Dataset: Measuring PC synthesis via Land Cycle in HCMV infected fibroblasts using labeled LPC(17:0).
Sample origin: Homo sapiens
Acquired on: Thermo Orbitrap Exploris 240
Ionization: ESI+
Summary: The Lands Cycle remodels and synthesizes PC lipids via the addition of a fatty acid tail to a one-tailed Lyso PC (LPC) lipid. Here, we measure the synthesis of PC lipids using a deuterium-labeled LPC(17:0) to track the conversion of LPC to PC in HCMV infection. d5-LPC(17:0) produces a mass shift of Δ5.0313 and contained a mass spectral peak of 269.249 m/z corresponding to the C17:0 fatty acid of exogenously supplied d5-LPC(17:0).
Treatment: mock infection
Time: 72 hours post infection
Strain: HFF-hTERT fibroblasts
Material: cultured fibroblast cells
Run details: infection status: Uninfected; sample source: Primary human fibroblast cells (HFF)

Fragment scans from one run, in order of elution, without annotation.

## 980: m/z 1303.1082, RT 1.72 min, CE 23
strong (>30%): 778.447 780.445 782.441 784.438
medium (5-30%): 191.028 662.043 664.527 776.450 786.438 788.429 790.432 900.363 954.321 956.324 958.314 960.308 973.241

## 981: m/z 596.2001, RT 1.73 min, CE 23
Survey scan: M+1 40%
strong (>30%): 596.200
weak (<5%): 67.057 98.078 240.287 378.069

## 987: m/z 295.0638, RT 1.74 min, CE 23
strong (>30%): 277.192 295.064
medium (5-30%): 81.010 98.074 125.108 140.107 164.095 177.926 238.987 262.970

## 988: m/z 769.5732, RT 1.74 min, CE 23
strong (>30%): 94.967 184.893 261.046 389.389 715.917

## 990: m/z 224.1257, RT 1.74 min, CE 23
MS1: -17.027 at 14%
strong (>30%): 224.126
weak (<5%): 153.067

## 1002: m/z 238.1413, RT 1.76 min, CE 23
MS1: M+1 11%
strong (>30%): 238.141
medium (5-30%): 238.105
weak (<5%): 238.039 238.178

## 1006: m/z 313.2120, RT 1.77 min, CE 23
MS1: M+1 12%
strong (>30%): 80.948 255.058 295.201 299.004 299.062 313.214
medium (5-30%): 157.133 222.861 271.840 293.757

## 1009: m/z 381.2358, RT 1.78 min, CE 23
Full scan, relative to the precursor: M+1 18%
strong (>30%): 349.210 381.236
medium (5-30%): 348.973
weak (<5%): 82.998 95.928 96.014

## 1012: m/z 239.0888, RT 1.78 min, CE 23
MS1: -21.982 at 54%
strong (>30%): 239.089
weak (<5%): 56.957 76.042 77.932 113.145 141.018 154.847 179.104

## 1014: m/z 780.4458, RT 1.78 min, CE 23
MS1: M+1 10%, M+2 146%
strong (>30%): 372.738 428.700 430.697 432.694 488.655 490.652 546.614 548.610 606.570
medium (5-30%): 254.824 256.821 312.781 314.779 370.741 374.735 486.659 544.617 604.571

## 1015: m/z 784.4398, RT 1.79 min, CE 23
strong (>30%): 374.735 430.697 432.694 434.691 490.652 548.611 550.608 608.566
medium (5-30%): 256.821 258.817 314.780 316.777 372.739 436.688 488.655 552.606 606.571 610.565

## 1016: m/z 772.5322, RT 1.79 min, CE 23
strong (>30%): 191.029 239.095 295.103 345.922 370.389 505.755 549.603

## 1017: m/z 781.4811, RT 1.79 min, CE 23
strong (>30%): 372.738 430.697 432.693 488.654 490.651 548.610 550.606
medium (5-30%): 116.045 202.066 254.824 256.822 336.201 434.690 546.615 606.567 664.070

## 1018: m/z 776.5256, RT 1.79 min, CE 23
strong (>30%): 428.700 486.658 544.616
medium (5-30%): 191.029 254.824 262.308 307.006 312.783 324.359 356.868 370.742 426.680 602.578 614.689 625.547

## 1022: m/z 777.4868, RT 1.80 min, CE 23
strong (>30%): 158.980 191.029 202.066 287.326 428.701 430.697 486.658 488.653 546.614 604.563
medium (5-30%): 196.865 702.022

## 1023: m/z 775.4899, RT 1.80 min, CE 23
strong (>30%): 127.865 142.910 196.866 288.962 302.794 426.677 428.701 486.660 648.149 718.637

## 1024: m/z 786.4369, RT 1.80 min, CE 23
strong (>30%): 256.821 258.818 374.735 376.732 432.694 434.691 436.687 490.652 550.607 552.604 610.564
medium (5-30%): 198.863 372.739 430.697 548.612 554.602 608.565 612.560

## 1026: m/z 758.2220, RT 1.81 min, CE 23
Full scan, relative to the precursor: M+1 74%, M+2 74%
strong (>30%): 299.062 355.070 359.029 415.037 429.088 503.108
medium (5-30%): 149.045 167.055 221.085 225.043 239.095 281.051 295.103 341.020 758.224
weak (<5%): 422.864 475.004 682.934

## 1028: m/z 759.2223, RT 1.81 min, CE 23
strong (>30%): 281.051 299.061 300.062 355.070 356.070 359.028 415.036 416.037 429.088 430.089 503.108 504.107
medium (5-30%): 149.045 221.084 239.095 282.052 349.124 360.031

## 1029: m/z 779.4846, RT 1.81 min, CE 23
strong (>30%): 372.739 430.695 432.694 488.655 490.653 546.612 548.609 606.571
medium (5-30%): 191.029 256.822 258.781 486.658 604.569

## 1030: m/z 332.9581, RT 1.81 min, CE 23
strong (>30%): 291.002 332.958
medium (5-30%): 276.986 318.942
weak (<5%): 100.010 128.159 260.837 260.992 273.110 275.973 291.022 305.018 309.013

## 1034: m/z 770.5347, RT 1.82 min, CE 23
strong (>30%): 165.905 202.089 207.258 263.905 327.354 349.123 441.057 547.605 603.368

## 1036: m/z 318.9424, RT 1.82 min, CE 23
strong (>30%): 305.017 318.942
medium (5-30%): 275.007 276.986
weak (<5%): 260.991 262.971 287.006 291.002 293.017 294.997 304.927

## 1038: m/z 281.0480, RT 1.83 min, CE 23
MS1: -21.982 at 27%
strong (>30%): 55.018 281.049
medium (5-30%): 61.025 83.049 209.117 248.955 263.089 263.176 263.199

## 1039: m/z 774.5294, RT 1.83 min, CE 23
strong (>30%): 189.977 191.030 202.066 240.785 295.102 521.096 532.517

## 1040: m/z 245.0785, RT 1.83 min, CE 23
strong (>30%): 231.035
medium (5-30%): 201.025 213.025 245.077
weak (<5%): 58.986 80.869 92.881 155.026 183.014 215.040 217.019 227.040

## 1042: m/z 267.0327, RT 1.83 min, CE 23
strong (>30%): 62.982 198.150 217.147 249.185

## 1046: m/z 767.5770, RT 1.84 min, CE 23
strong (>30%): 91.799 93.408 117.712 125.645 127.290 183.623 197.752 297.698 398.978 488.010

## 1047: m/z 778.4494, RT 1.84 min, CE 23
strong (>30%): 370.740 428.700 430.696 486.659 488.656 544.617 546.614 604.573
medium (5-30%): 142.968 196.866 254.824 256.821 312.783 314.780 372.739 602.578 607.398 662.532

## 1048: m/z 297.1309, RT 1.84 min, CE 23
strong (>30%): 253.141 297.131
medium (5-30%): 62.982 196.980 280.190
weak (<5%): 128.960 165.797 178.931 265.216 271.053

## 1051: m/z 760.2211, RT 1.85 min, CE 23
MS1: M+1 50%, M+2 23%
strong (>30%): 299.062 300.063 301.061 355.070 357.067 431.086 505.105
medium (5-30%): 239.095 281.052 283.048 359.030 361.027 415.039 417.035 429.090 430.090 503.108 760.222

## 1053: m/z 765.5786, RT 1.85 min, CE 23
strong (>30%): 189.979 191.892 213.228 431.412

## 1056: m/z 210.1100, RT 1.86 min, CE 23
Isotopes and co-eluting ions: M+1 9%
strong (>30%): 210.110

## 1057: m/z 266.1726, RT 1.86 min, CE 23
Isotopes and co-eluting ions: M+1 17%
strong (>30%): 266.173
weak (<5%): 89.070 249.185

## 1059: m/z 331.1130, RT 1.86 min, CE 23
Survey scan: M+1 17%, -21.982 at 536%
strong (>30%): 62.982 331.113
medium (5-30%): 253.130
weak (<5%): 158.178 299.109 305.133 313.124 316.358 316.998

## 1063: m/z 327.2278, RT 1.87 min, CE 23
strong (>30%): 271.079

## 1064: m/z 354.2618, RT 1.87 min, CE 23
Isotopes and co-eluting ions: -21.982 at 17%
strong (>30%): 354.261
medium (5-30%): 297.032
weak (<5%): 73.047 152.938 222.241 261.022 271.052 285.009 290.689 298.314

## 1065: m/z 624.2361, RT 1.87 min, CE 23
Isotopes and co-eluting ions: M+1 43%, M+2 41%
strong (>30%): 87.909 151.112 221.084 239.094 295.103 316.150 318.919 325.328 331.113 369.125

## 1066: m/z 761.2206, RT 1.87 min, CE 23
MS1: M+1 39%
strong (>30%): 246.306 282.052 299.062 300.063 301.059 349.125 361.029 429.088 430.089 432.085 470.911 493.228 504.109 505.102 506.106
medium (5-30%): 356.072 418.036 431.084

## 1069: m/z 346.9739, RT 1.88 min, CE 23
strong (>30%): 291.002 305.017 346.973
medium (5-30%): 332.957
weak (<5%): 117.015 147.970 196.901 238.172 262.972 272.992 276.985 293.072 294.812 309.013 323.028

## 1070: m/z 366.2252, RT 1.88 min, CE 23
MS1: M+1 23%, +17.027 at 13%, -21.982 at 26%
strong (>30%): 366.225
medium (5-30%): 333.958 334.955
weak (<5%): 78.932 130.087 200.008 202.852 210.110 237.151 238.176 245.880 335.108 347.978 351.970

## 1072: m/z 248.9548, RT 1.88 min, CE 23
strong (>30%): 248.955
weak (<5%): 50.000 159.041 196.154 231.174

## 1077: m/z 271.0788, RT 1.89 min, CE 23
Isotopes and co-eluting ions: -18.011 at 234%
strong (>30%): 271.079
medium (5-30%): 257.032
weak (<5%): 58.068 182.053 210.060 210.761 229.001 243.016

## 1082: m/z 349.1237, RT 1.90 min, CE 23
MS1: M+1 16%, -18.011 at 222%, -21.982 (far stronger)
strong (>30%): 189.050 289.102 349.123
medium (5-30%): 62.982 233.040 292.999
weak (<5%): 145.899 158.966 161.838 171.049 184.982 288.750 307.015

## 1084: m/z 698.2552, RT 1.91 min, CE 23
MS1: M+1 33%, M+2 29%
strong (>30%): 121.147 136.963 149.045 203.085 221.084 239.095 295.104 331.113 349.124 369.121 448.898 462.135 470.005 529.881 539.515 693.523

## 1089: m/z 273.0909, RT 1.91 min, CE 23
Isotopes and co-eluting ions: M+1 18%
strong (>30%): 273.091
medium (5-30%): 260.991
weak (<5%): 148.022 254.841

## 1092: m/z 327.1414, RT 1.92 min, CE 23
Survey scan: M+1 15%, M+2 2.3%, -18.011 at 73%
strong (>30%): 327.141
weak (<5%): 271.079

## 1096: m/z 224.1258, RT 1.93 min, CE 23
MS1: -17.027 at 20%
strong (>30%): 224.126
weak (<5%): 57.916 71.036 84.929 91.949 112.023 172.786

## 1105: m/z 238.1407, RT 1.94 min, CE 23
strong (>30%): 238.142
medium (5-30%): 182.081
weak (<5%): 136.155 139.880 150.136 164.070 193.023 202.169

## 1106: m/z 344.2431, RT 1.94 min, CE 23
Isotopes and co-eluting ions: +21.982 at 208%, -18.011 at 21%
strong (>30%): 63.325 68.509 88.507 93.126 118.555 124.805 128.215 128.547 163.369

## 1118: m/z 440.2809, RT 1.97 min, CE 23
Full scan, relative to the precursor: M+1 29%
strong (>30%): 311.130
medium (5-30%): 425.951 426.949 440.283
weak (<5%): 100.012 159.956 162.087 170.128 231.791 235.205 429.813

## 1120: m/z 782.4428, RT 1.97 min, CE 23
strong (>30%): 372.738 430.697 432.694 488.654 490.652 546.616 548.611 550.606 606.570
medium (5-30%): 254.824 256.822 314.780 316.777 331.113 374.736 428.701 434.691 608.569

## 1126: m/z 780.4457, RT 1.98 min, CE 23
strong (>30%): 256.822 372.737 430.697 432.693 488.655 490.653 546.615 548.610 606.568
medium (5-30%): 181.156 196.866 254.823 314.780 331.113 370.743 374.735 428.701 604.573

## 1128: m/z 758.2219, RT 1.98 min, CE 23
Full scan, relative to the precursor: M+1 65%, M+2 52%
strong (>30%): 299.062 355.071 359.028 415.036 429.089 503.107
medium (5-30%): 149.045 167.056 221.085 225.044 239.095 281.051 295.104 341.019 758.219
weak (<5%): 112.146 331.113 425.502

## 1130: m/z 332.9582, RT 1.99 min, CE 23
strong (>30%): 332.958
medium (5-30%): 62.982 276.986 291.002 318.942
weak (<5%): 163.839 169.193 196.910 204.914 305.017 309.013

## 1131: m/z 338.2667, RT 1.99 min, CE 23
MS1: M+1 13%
strong (>30%): 338.267
weak (<5%): 62.982 97.096 305.926 319.944

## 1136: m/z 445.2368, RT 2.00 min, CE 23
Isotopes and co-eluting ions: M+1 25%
strong (>30%): 445.237
weak (<5%): 72.949 77.095 77.981 149.161 168.940 240.794 327.141 332.950 359.029 390.998

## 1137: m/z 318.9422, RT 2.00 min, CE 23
strong (>30%): 305.018 318.942
medium (5-30%): 275.007 276.986
weak (<5%): 62.982 144.990 260.992 262.970 287.006 291.002 293.018 300.163 304.927

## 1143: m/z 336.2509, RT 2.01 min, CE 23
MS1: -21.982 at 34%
strong (>30%): 336.251
medium (5-30%): 304.927 318.941
weak (<5%): 53.918 150.139 224.163 275.048 288.785 310.820 322.936

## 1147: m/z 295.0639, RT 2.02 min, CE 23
strong (>30%): 277.216
medium (5-30%): 145.005 185.107 208.840 221.117
